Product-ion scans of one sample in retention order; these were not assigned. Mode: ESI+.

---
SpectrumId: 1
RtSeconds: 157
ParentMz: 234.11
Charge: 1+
peakList:
- Mz: 92.9697
  ab: 3
- Mz: 109.9352
  ab: 12
- Mz: 118.9166
  ab: 5
- Mz: 134.0812
  ab: 3
- Mz: 135.0326
  ab: 3
- Mz: 136.0484
  ab: 3
- Mz: 137.0129
  ab: 4
- Mz: 137.9454
  ab: 3
- Mz: 141.9633
  ab: 3
- Mz: 146.0505
  ab: 3
- Mz: 146.9231
  ab: 3
- Mz: 150.0262
  ab: 8
- Mz: 152.1095
  ab: 3
- Mz: 153.0292
  ab: 3
- Mz: 160.0253
  ab: 4
- Mz: 160.9643
  ab: 3
- Mz: 168.0288
  ab: 6
- Mz: 169.8752
  ab: 3
- Mz: 171.9736
  ab: 8
- Mz: 174.0262
  ab: 10
- Mz: 174.9844
  ab: 3
- Mz: 176.0789
  ab: 5
- Mz: 178.0569
  ab: 10
- Mz: 188.0897
  ab: 28
- Mz: 188.9829
  ab: 3
- Mz: 190.0561
  ab: 11
- Mz: 192.0962
  ab: 18
- Mz: 192.8822
  ab: 3
- Mz: 196.0829
  ab: 88
- Mz: 197.1373
  ab: 3
- Mz: 198.0264
  ab: 8
- Mz: 202.1076
  ab: 11
- Mz: 206.0198
  ab: 14
- Mz: 216.0470
  ab: 100
- Mz: 217.1005
  ab: 15
- Mz: 219.1226
  ab: 4

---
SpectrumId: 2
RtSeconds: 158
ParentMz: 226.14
peakList:
- Mz: 83.9858
  ab: 2
- Mz: 97.9967
  ab: 3
- Mz: 108.1299
  ab: 2
- Mz: 113.1375
  ab: 3
- Mz: 127.0208
  ab: 3
- Mz: 148.0707
  ab: 5
- Mz: 149.0869
  ab: 3
- Mz: 149.9977
  ab: 5
- Mz: 152.0098
  ab: 2
- Mz: 154.0121
  ab: 3
- Mz: 156.0632
  ab: 3
- Mz: 162.0285
  ab: 4
- Mz: 163.9573
  ab: 4
- Mz: 166.0132
  ab: 9
- Mz: 167.1069
  ab: 3
- Mz: 168.0735
  ab: 4
- Mz: 179.0207
  ab: 2
- Mz: 180.0310
  ab: 12
- Mz: 181.0500
  ab: 6
- Mz: 182.1109
  ab: 7
- Mz: 184.0936
  ab: 4
- Mz: 184.9917
  ab: 3
- Mz: 190.1197
  ab: 8
- Mz: 194.0360
  ab: 4
- Mz: 198.0332
  ab: 10
- Mz: 208.0517
  ab: 100
- Mz: 209.0076
  ab: 10
- Mz: 216.9777
  ab: 5

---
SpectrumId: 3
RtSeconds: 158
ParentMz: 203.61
peakList:
- Mz: 84.8709
  ab: 2
- Mz: 110.8599
  ab: 3
- Mz: 113.1000
  ab: 5
- Mz: 126.0148
  ab: 4
- Mz: 126.9846
  ab: 2
- Mz: 128.1139
  ab: 3
- Mz: 128.9644
  ab: 4
- Mz: 130.1358
  ab: 2
- Mz: 132.8703
  ab: 2
- Mz: 140.0459
  ab: 5
- Mz: 141.9649
  ab: 6
- Mz: 142.9623
  ab: 4
- Mz: 143.9926
  ab: 19
- Mz: 145.0707
  ab: 4
- Mz: 147.0473
  ab: 3
- Mz: 148.1246
  ab: 2
- Mz: 154.0741
  ab: 3
- Mz: 157.0873
  ab: 24
- Mz: 158.0556
  ab: 14
- Mz: 159.0452
  ab: 9
- Mz: 161.0390
  ab: 5
- Mz: 162.0242
  ab: 7
- Mz: 163.1529
  ab: 3
- Mz: 167.8528
  ab: 6
- Mz: 170.0097
  ab: 10
- Mz: 172.9753
  ab: 2
- Mz: 174.0857
  ab: 2
- Mz: 175.1065
  ab: 12
- Mz: 176.0243
  ab: 6
- Mz: 180.0727
  ab: 5
- Mz: 185.0425
  ab: 30
- Mz: 186.0447
  ab: 48
- Mz: 187.0872
  ab: 6
- Mz: 188.0181
  ab: 100
- Mz: 189.0112
  ab: 14
- Mz: 194.1796
  ab: 9

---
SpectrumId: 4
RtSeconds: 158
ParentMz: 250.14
peakList:
- Mz: 121.1131
  ab: 2
- Mz: 135.0282
  ab: 2
- Mz: 138.1240
  ab: 3
- Mz: 143.1202
  ab: 2
- Mz: 160.0400
  ab: 4
- Mz: 161.0343
  ab: 3
- Mz: 162.0877
  ab: 4
- Mz: 164.1292
  ab: 8
- Mz: 174.1547
  ab: 11
- Mz: 176.0671
  ab: 3
- Mz: 180.1733
  ab: 2
- Mz: 186.2264
  ab: 2
- Mz: 188.0263
  ab: 6
- Mz: 188.9873
  ab: 2
- Mz: 190.0943
  ab: 14
- Mz: 191.0167
  ab: 5
- Mz: 192.1002
  ab: 4
- Mz: 193.0895
  ab: 3
- Mz: 204.1247
  ab: 20
- Mz: 205.0199
  ab: 10
- Mz: 206.0355
  ab: 15
- Mz: 207.1669
  ab: 9
- Mz: 208.0147
  ab: 4
- Mz: 214.1708
  ab: 8
- Mz: 215.1381
  ab: 2
- Mz: 218.0258
  ab: 3
- Mz: 222.0490
  ab: 13
- Mz: 226.8926
  ab: 3
- Mz: 232.0308
  ab: 100
- Mz: 233.1421
  ab: 32
- Mz: 234.9226
  ab: 3
- Mz: 241.0629
  ab: 7

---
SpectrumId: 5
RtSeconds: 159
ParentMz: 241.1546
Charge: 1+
peakList:
- Mz: 84.0332
  ab: 20
- Mz: 98.0597
  ab: 3
- Mz: 99.9993
  ab: 2
- Mz: 125.9922
  ab: 3
- Mz: 127.9795
  ab: 28
- Mz: 144.0477
  ab: 14
- Mz: 154.1735
  ab: 4
- Mz: 155.0020
  ab: 4
- Mz: 162.9381
  ab: 3
- Mz: 167.1557
  ab: 3
- Mz: 168.1024
  ab: 6
- Mz: 177.0826
  ab: 3
- Mz: 177.9705
  ab: 4
- Mz: 179.1784
  ab: 2
- Mz: 181.0874
  ab: 4
- Mz: 182.1419
  ab: 2
- Mz: 183.0363
  ab: 4
- Mz: 194.9985
  ab: 20
- Mz: 196.0650
  ab: 100
- Mz: 197.1035
  ab: 5
- Mz: 199.0807
  ab: 4
- Mz: 205.1615
  ab: 4
- Mz: 206.0135
  ab: 3
- Mz: 209.1660
  ab: 5
- Mz: 211.0077
  ab: 4
- Mz: 212.0411
  ab: 2
- Mz: 213.0689
  ab: 11
- Mz: 223.0435
  ab: 74
- Mz: 224.1487
  ab: 10
- Mz: 231.9128
  ab: 2

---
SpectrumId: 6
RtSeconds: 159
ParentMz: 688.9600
peakList:
- Mz: 291.1142
  ab: 6
- Mz: 302.1175
  ab: 5
- Mz: 359.4257
  ab: 6
- Mz: 368.9751
  ab: 5
- Mz: 464.2570
  ab: 18
- Mz: 471.7419
  ab: 8
- Mz: 475.5024
  ab: 6
- Mz: 485.3366
  ab: 5
- Mz: 494.1816
  ab: 5
- Mz: 542.3127
  ab: 9
- Mz: 553.4062
  ab: 8
- Mz: 575.3171
  ab: 6
- Mz: 583.2648
  ab: 7
- Mz: 592.3065
  ab: 9
- Mz: 605.8016
  ab: 5
- Mz: 620.1981
  ab: 5
- Mz: 626.4595
  ab: 9
- Mz: 627.0024
  ab: 5
- Mz: 635.3465
  ab: 5
- Mz: 642.0423
  ab: 22
- Mz: 643.8888
  ab: 11
- Mz: 644.4203
  ab: 38
- Mz: 645.1998
  ab: 21
- Mz: 646.2130
  ab: 21
- Mz: 649.0944
  ab: 14
- Mz: 651.7501
  ab: 21
- Mz: 652.3421
  ab: 16
- Mz: 653.2233
  ab: 13
- Mz: 656.0630
  ab: 5
- Mz: 663.4932
  ab: 12
- Mz: 669.5118
  ab: 13
- Mz: 670.2006
  ab: 95
- Mz: 671.0766
  ab: 100
- Mz: 672.2103
  ab: 7
- Mz: 675.3129
  ab: 8
- Mz: 679.2801
  ab: 13

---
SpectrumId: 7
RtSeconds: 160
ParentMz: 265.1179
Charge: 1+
peakList:
- Mz: 121.8405
  ab: 6
- Mz: 158.1666
  ab: 2
- Mz: 160.9521
  ab: 4
- Mz: 165.0167
  ab: 3
- Mz: 178.9937
  ab: 8
- Mz: 180.0335
  ab: 5
- Mz: 188.0153
  ab: 2
- Mz: 190.9719
  ab: 3
- Mz: 192.1663
  ab: 4
- Mz: 193.1647
  ab: 5
- Mz: 195.0706
  ab: 2
- Mz: 202.9550
  ab: 9
- Mz: 205.1053
  ab: 7
- Mz: 206.0677
  ab: 3
- Mz: 207.0588
  ab: 3
- Mz: 209.1610
  ab: 3
- Mz: 219.0273
  ab: 18
- Mz: 219.9434
  ab: 10
- Mz: 221.0792
  ab: 15
- Mz: 228.9443
  ab: 6
- Mz: 233.0906
  ab: 3
- Mz: 234.0742
  ab: 4
- Mz: 236.9899
  ab: 10
- Mz: 242.1423
  ab: 3
- Mz: 247.1060
  ab: 100
- Mz: 248.1241
  ab: 19
- Mz: 253.2267
  ab: 3
- Mz: 255.7836
  ab: 3

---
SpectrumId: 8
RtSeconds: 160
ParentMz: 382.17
peakList:
- Mz: 177.9426
  ab: 3
- Mz: 204.1541
  ab: 4
- Mz: 276.0256
  ab: 3
- Mz: 280.1859
  ab: 2
- Mz: 292.1093
  ab: 3
- Mz: 293.2199
  ab: 2
- Mz: 296.1757
  ab: 3
- Mz: 302.1131
  ab: 2
- Mz: 310.2641
  ab: 2
- Mz: 318.2389
  ab: 2
- Mz: 319.9658
  ab: 3
- Mz: 322.0914
  ab: 4
- Mz: 336.2317
  ab: 12
- Mz: 337.1818
  ab: 4
- Mz: 338.1359
  ab: 18
- Mz: 339.1694
  ab: 3
- Mz: 346.1130
  ab: 12
- Mz: 347.1165
  ab: 5
- Mz: 350.1400
  ab: 3
- Mz: 354.2157
  ab: 4
- Mz: 364.1026
  ab: 100
- Mz: 365.0998
  ab: 18
- Mz: 373.1551
  ab: 4

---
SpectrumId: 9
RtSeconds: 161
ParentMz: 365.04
peakList:
- Mz: 134.1271
  ab: 6
- Mz: 163.9084
  ab: 3
- Mz: 165.0703
  ab: 9
- Mz: 174.1584
  ab: 10
- Mz: 180.0263
  ab: 14
- Mz: 192.0271
  ab: 2
- Mz: 193.1668
  ab: 6
- Mz: 194.1730
  ab: 3
- Mz: 204.1464
  ab: 9
- Mz: 220.0239
  ab: 9
- Mz: 237.0794
  ab: 5
- Mz: 238.0820
  ab: 3
- Mz: 274.1708
  ab: 4
- Mz: 276.1657
  ab: 3
- Mz: 278.1466
  ab: 3
- Mz: 286.1207
  ab: 4
- Mz: 288.1351
  ab: 3
- Mz: 289.1230
  ab: 4
- Mz: 291.1049
  ab: 4
- Mz: 301.1580
  ab: 4
- Mz: 302.1066
  ab: 9
- Mz: 303.1044
  ab: 9
- Mz: 304.2487
  ab: 7
- Mz: 305.0846
  ab: 5
- Mz: 318.1129
  ab: 8
- Mz: 319.0235
  ab: 38
- Mz: 319.9956
  ab: 49
- Mz: 321.1101
  ab: 14
- Mz: 328.1211
  ab: 3
- Mz: 329.0295
  ab: 17
- Mz: 331.0474
  ab: 4
- Mz: 333.0310
  ab: 3
- Mz: 346.0514
  ab: 56
- Mz: 347.1166
  ab: 100
- Mz: 348.0207
  ab: 31
- Mz: 355.9755
  ab: 7

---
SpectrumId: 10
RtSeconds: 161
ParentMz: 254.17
peakList:
- Mz: 140.0104
  ab: 2
- Mz: 164.0850
  ab: 3
- Mz: 166.1278
  ab: 2
- Mz: 166.9803
  ab: 3
- Mz: 168.2197
  ab: 2
- Mz: 178.0956
  ab: 3
- Mz: 179.9860
  ab: 6
- Mz: 182.8618
  ab: 3
- Mz: 190.0513
  ab: 4
- Mz: 192.0447
  ab: 5
- Mz: 193.0626
  ab: 3
- Mz: 194.1249
  ab: 12
- Mz: 195.0712
  ab: 5
- Mz: 196.0260
  ab: 5
- Mz: 208.0330
  ab: 18
- Mz: 209.0210
  ab: 6
- Mz: 210.0711
  ab: 12
- Mz: 212.0646
  ab: 6
- Mz: 218.0451
  ab: 8
- Mz: 219.0791
  ab: 4
- Mz: 226.1105
  ab: 7
- Mz: 234.0389
  ab: 2
- Mz: 236.0552
  ab: 100
- Mz: 237.0545
  ab: 24
- Mz: 244.8243
  ab: 4
- Mz: 245.8134
  ab: 2

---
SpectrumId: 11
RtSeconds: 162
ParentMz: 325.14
peakList:
- Mz: 165.0386
  ab: 2
- Mz: 212.2039
  ab: 3
- Mz: 224.0701
  ab: 3
- Mz: 235.1417
  ab: 2
- Mz: 236.0744
  ab: 3
- Mz: 245.2593
  ab: 2
- Mz: 251.2511
  ab: 2
- Mz: 261.1348
  ab: 3
- Mz: 263.1331
  ab: 14
- Mz: 264.1488
  ab: 3
- Mz: 265.1204
  ab: 10
- Mz: 266.0749
  ab: 4
- Mz: 268.1334
  ab: 30
- Mz: 269.1288
  ab: 18
- Mz: 279.1056
  ab: 14
- Mz: 280.2328
  ab: 7
- Mz: 281.0842
  ab: 23
- Mz: 282.0369
  ab: 3
- Mz: 289.1118
  ab: 10
- Mz: 290.0436
  ab: 5
- Mz: 293.1852
  ab: 3
- Mz: 297.0581
  ab: 2
- Mz: 307.0628
  ab: 100
- Mz: 308.0784
  ab: 31
- Mz: 316.1913
  ab: 3

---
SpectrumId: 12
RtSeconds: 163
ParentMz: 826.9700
peakList:
- Mz: 339.0016
  ab: 27
- Mz: 356.0291
  ab: 11
- Mz: 361.3632
  ab: 7
- Mz: 435.5209
  ab: 9
- Mz: 441.2569
  ab: 9
- Mz: 465.0320
  ab: 14
- Mz: 467.9759
  ab: 19
- Mz: 478.3640
  ab: 7
- Mz: 491.1783
  ab: 20
- Mz: 501.1788
  ab: 11
- Mz: 574.0076
  ab: 18
- Mz: 587.2354
  ab: 27
- Mz: 625.0380
  ab: 20
- Mz: 647.0577
  ab: 17
- Mz: 651.9932
  ab: 8
- Mz: 666.2946
  ab: 9
- Mz: 681.8675
  ab: 22
- Mz: 685.4512
  ab: 10
- Mz: 689.1661
  ab: 9
- Mz: 710.1181
  ab: 38
- Mz: 728.3275
  ab: 8
- Mz: 739.2464
  ab: 14
- Mz: 745.0399
  ab: 12
- Mz: 765.3619
  ab: 8
- Mz: 771.0850
  ab: 32
- Mz: 774.9845
  ab: 15
- Mz: 781.7236
  ab: 20
- Mz: 783.3843
  ab: 30
- Mz: 790.8291
  ab: 8
- Mz: 791.9744
  ab: 15
- Mz: 795.5300
  ab: 11
- Mz: 805.4330
  ab: 15
- Mz: 808.2390
  ab: 68
- Mz: 809.1769
  ab: 100
- Mz: 809.8646
  ab: 12
- Mz: 811.3021
  ab: 55

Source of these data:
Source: Spheciospongia vesparium
Acquired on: 7T LTQ FT Ultra, Thermo Fisher Scientific
This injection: method: reverse phase LC, positive ESI, FT-ICR; setting: near-shore hard bottom reef; treatment: exhalent seawater; material: seawater dissolved organic matter extract
Title: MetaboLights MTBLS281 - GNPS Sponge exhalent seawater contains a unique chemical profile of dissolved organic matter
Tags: Coral reef sea water
